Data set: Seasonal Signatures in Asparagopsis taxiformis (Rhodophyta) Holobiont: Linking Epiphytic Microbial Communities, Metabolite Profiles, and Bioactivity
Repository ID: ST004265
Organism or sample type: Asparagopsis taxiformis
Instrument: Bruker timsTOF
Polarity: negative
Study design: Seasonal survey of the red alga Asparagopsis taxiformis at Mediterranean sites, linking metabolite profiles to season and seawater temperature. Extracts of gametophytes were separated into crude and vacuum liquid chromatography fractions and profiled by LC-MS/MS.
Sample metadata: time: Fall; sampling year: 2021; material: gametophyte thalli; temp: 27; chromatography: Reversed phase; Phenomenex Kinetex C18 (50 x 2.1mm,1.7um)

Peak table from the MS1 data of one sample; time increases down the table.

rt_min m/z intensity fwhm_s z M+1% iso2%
6.52 856.554 1.6e3 14 - - -
6.52 660.702 1.3e3 7 - - -
6.54 662.612 6.8e3 5 - - -
6.54 664.611 5.8e3 7 - - -
6.54 666.611 3.1e3 7 - - -
6.54 766.544 2.3e3 6 - - -
6.54 100.987 2.1e3 297 - - -
6.54 504.941 2.0e3 11 - - -
6.54 844.353 1.7e3 11 - - -
6.54 620.604 1.6e3 16 - - -
6.56 806.437 6.7e3 7 - - -
6.56 802.440 5.0e3 7 - - -
6.56 654.629 4.4e3 19 - - -
6.56 652.631 4.3e3 18 - - -
6.56 122.968 3.9e3 156 - - -
6.56 185.155 3.6e3 5 - - -
6.56 652.663 3.0e3 5 - - -
6.56 706.420 2.6e3 5 - - -
6.56 490.780 2.6e3 17 - - -
6.56 414.683 1.2e3 8 - - -
6.58 654.661 5.5e3 7 - - -
6.58 656.660 5.2e3 10 - - -
6.58 808.435 4.8e3 6 - - -
6.58 658.659 3.1e3 12 - - -
6.58 492.779 2.7e3 17 - - -
6.58 650.632 2.6e3 22 - - -
6.58 682.844 1.9e3 5 - - -
6.58 680.845 1.7e3 5 - - -
6.58 618.608 1.1e3 10 - - -
6.60 398.670 6.3e3 20 - - -
6.60 140.938 2.5e3 26 - - -
6.60 230.831 2.3e3 22 - - -
6.60 553.000 1.9e3 11 - - -
6.60 554.999 1.9e3 10 - - -
6.60 495.055 1.6e3 8 - - -
6.60 120.910 1.2e3 8 - - -
6.61 471.075 6.2e3 11 - - -
6.61 402.665 6.1e3 21 - - -
6.61 276.819 5.5e3 24 - - -
6.61 228.833 5.2e3 18 - - -
6.61 482.591 3.5e3 18 - - -
6.61 376.970 2.5e3 5 - - -
6.61 374.972 2.4e3 5 - - -
6.61 404.664 1.7e3 15 - - -
6.63 700.880 6.1e3 7 - - -
6.63 702.879 5.8e3 7 - - -
6.63 702.408 4.7e3 6 - - -
6.63 704.406 4.6e3 8 - - -
6.63 389.273 4.0e3 12 - - -
6.63 700.410 3.2e3 7 - - -
6.63 294.135 3.1e3 5 - - -
6.63 145.051 3.1e3 5 - - -
6.63 698.882 2.5e3 6 - - -
6.63 528.580 2.3e3 18 - - -
6.63 704.877 1.9e3 15 - - -
6.63 506.940 1.9e3 14 - - -
6.63 396.672 1.8e3 12 - - -
6.63 660.659 1.4e3 7 - - -
6.66 656.623 7.1e3 8 - - -
6.66 220.946 5.1e3 9 - - -
6.66 222.943 5.1e3 8 - - -
6.66 480.970 4.4e3 7 - - -
6.66 400.852 3.9e3 9 - - -
6.66 480.594 3.7e3 16 - - -
6.66 265.108 3.6e3 5 - - -
6.66 526.681 2.1e3 9 - - -
6.66 398.855 2.1e3 6 - - -
6.66 402.850 2.0e3 8 - - -
6.66 526.582 1.6e3 13 - - -
6.66 530.577 1.6e3 12 - - -
6.68 662.612 6.1e3 6 - - -
6.68 274.821 6.0e3 24 - - -
6.68 586.518 5.7e3 6 - - -
6.68 584.520 4.4e3 6 - - -
6.68 426.665 4.2e3 8 - - -
6.68 588.515 4.0e3 5 - - -
6.68 206.950 4.0e3 238 - - -
6.68 344.759 3.8e3 5 - - -
6.68 313.238 3.7e3 13 - - -
6.68 379.249 2.9e3 11 - - -
6.68 570.688 2.9e3 9 - - -
6.68 346.758 2.8e3 8 - - -
6.68 484.590 2.2e3 15 - - -
6.68 474.767 1.8e3 5 - - -
6.68 598.685 1.8e3 33 - - -
6.68 442.678 1.7e3 5 - - -
6.68 572.685 1.7e3 5 - - -
6.68 716.527 1.4e3 7 - - -
6.68 362.751 1.4e3 5 - - -
6.68 350.234 1.4e3 6 - - -
6.68 622.968 1.4e3 12 - - -
6.70 328.831 7.0e3 6 - - -
6.70 424.667 6.6e3 8 - - -
6.70 412.906 6.3e3 6 - - -
6.70 242.749 6.1e3 9 - - -
6.70 422.669 4.4e3 8 - - -
6.70 488.941 4.0e3 6 - - -
6.70 326.833 3.3e3 6 - - -
6.70 330.829 3.1e3 6 - - -
6.70 204.913 2.0e3 65 - - -
